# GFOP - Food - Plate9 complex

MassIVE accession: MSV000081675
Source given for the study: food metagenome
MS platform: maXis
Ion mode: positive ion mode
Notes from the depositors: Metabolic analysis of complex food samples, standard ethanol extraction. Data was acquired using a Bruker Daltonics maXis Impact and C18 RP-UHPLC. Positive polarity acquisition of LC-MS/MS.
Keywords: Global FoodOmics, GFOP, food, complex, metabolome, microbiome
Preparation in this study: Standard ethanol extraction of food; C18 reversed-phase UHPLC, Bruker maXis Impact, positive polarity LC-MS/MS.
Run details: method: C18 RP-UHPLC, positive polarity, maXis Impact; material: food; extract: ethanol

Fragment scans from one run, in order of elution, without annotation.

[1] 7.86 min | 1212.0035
111.0807=52 894.9030=34 924.9119=38 954.9206=39
984.4326=41 984.9330=36 1184.4940=56 1184.9897=60
1185.4932=46 1211.9891=100

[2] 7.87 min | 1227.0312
536.2981=80 566.3093=75 596.3183=90 626.3276=95
626.8289=75 656.3387=100 656.8394=75 686.3481=94
716.3563=84 746.3689=85

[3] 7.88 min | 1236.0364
536.2974=72 566.3082=74 596.3186=89 626.3285=93
656.3384=100 686.3472=95 686.8499=75 716.3581=86
716.8605=75 746.3683=82

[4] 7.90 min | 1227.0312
536.2962=77 566.3073=89 596.3183=92 626.3286=94
656.3388=100 686.3478=84 686.8499=77 716.3589=95
716.8588=76 746.3683=85

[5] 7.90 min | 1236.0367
536.2982=73 566.3078=74 596.3182=88 626.3278=84
656.3374=90 686.3474=100 686.8484=70 716.3570=86
746.3674=83 776.3781=73

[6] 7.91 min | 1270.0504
579.3156=80 609.3267=83 639.3352=95 669.3459=86
699.3564=100 699.8571=78 729.3649=97 729.8644=80
759.3768=80 789.3851=80

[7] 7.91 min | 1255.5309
111.0807=77 847.3890=50 967.9296=53 997.4402=59
997.9388=51 1057.4620=52 1227.5118=77 1228.0083=100
1228.5122=65 1255.5164=85

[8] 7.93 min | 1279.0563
549.3054=76 579.3149=79 609.3251=93 639.3351=89
669.3462=91 699.3557=100 729.3662=98 729.8676=79
759.3752=93 789.3850=76

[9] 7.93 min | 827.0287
131.0854=28 184.0730=100 318.1901=28 337.8608=46
338.1966=38 357.8680=29 358.2029=34 377.8756=30
386.8817=37 398.2148=29

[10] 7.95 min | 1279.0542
579.3152=74 609.3265=84 639.3365=87 669.3448=100
699.3556=95 699.8571=73 729.3666=95 759.3759=86
759.8776=73 789.3845=74

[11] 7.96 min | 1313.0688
592.3235=80 622.3323=93 652.3426=95 682.3533=95
712.3635=93 712.8640=91 742.3746=100 772.3832=91
772.8863=83 802.3928=92

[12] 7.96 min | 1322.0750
592.3242=86 622.3338=84 652.3441=89 682.3544=96
682.8559=77 712.3649=92 742.3735=100 742.8750=81
772.3831=95 802.3923=81

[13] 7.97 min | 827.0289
143.0858=21 145.1015=25 171.1135=16 184.0722=100
249.1636=13 337.8679=13 338.1961=23 346.8637=14
366.8730=16 386.8822=14

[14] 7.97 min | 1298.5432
111.0802=68 920.4186=49 980.4386=51 980.9386=51
1010.4488=55 1270.5262=79 1271.0254=100 1271.5260=69
1272.0298=49 1298.5339=82

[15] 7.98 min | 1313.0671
562.3120=82 592.3238=94 622.3327=89 652.3421=97
682.3536=95 712.3632=88 712.8648=87 742.3725=100
742.8749=88 772.3835=90

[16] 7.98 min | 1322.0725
622.3333=94 652.3433=88 682.3541=97 712.3644=100
712.8661=84 742.3741=95 742.8745=85 772.3834=88
772.8859=87 802.3946=85

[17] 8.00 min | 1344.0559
111.0806=7 993.9462=7 1313.5417=10 1314.0398=11
1314.5476=9 1340.5446=9 1341.0463=19 1341.5442=14
1342.0582=9 1344.0542=100

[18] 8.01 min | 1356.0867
635.3411=88 665.3508=96 695.3615=96 725.3711=97
725.8723=90 755.3823=95 755.8828=88 785.3927=100
785.8930=91 815.4018=95

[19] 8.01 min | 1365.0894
635.3416=87 665.3513=89 695.3622=99 725.3713=96
755.3810=100 755.8834=89 785.3915=92 785.8940=93
815.4020=91 815.9030=92

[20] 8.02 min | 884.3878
145.0993=48 171.1165=49 335.2003=48 355.2024=69
375.2119=100 395.2181=72 403.8874=54 415.2248=78
435.2329=73 455.2389=55

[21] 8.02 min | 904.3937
343.8711=44 363.8770=64 383.8831=69 403.8914=91
404.2267=66 423.8965=100 424.2322=59 443.9055=75
463.9120=65 483.9186=54

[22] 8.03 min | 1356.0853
605.3316=87 635.3418=84 665.3512=93 695.3619=90
725.3710=99 725.8725=92 755.3822=100 785.3914=98
785.8940=88 815.4003=88

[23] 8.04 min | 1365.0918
635.3408=81 665.3513=89 695.3605=98 695.8630=88
725.3711=100 725.8741=87 755.3807=94 785.3922=97
785.8930=86 815.4011=81

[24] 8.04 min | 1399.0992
708.3682=100 738.3782=100 738.8811=85 768.3900=88
768.8891=86 798.4001=91 798.9028=90 828.4106=85
828.9093=88 858.4200=90

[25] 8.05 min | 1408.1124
678.3585=83 678.8613=80 708.3687=97 738.3798=91
738.8827=81 768.3887=100 768.8920=89 798.3985=90
798.9018=91 828.4095=87

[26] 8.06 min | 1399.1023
678.3592=94 708.3683=95 738.3782=97 768.3886=100
768.8905=100 798.3995=92 798.9000=94 828.4081=95
828.9108=97 858.4193=94

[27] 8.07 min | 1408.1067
648.3487=84 708.3700=87 738.3805=100 738.8818=88
768.3907=82 768.8914=84 798.3990=94 798.9005=85
828.4086=85 828.9108=88

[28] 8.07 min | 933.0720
372.8849=84 392.8907=76 412.8966=73 432.9049=92
433.2386=54 452.9091=100 453.2459=56 472.9180=95
492.5904=68 492.9224=62

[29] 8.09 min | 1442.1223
661.3542=82 721.3779=100 721.8784=93 781.3971=91
811.4067=97 841.4180=87 841.9173=87 871.4257=82
871.9284=83 901.9371=84

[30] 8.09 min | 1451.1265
661.3557=89 721.3770=94 751.3864=92 781.3976=96
811.4058=94 811.9089=96 841.4169=100 841.9194=90
871.9279=93 901.4378=90
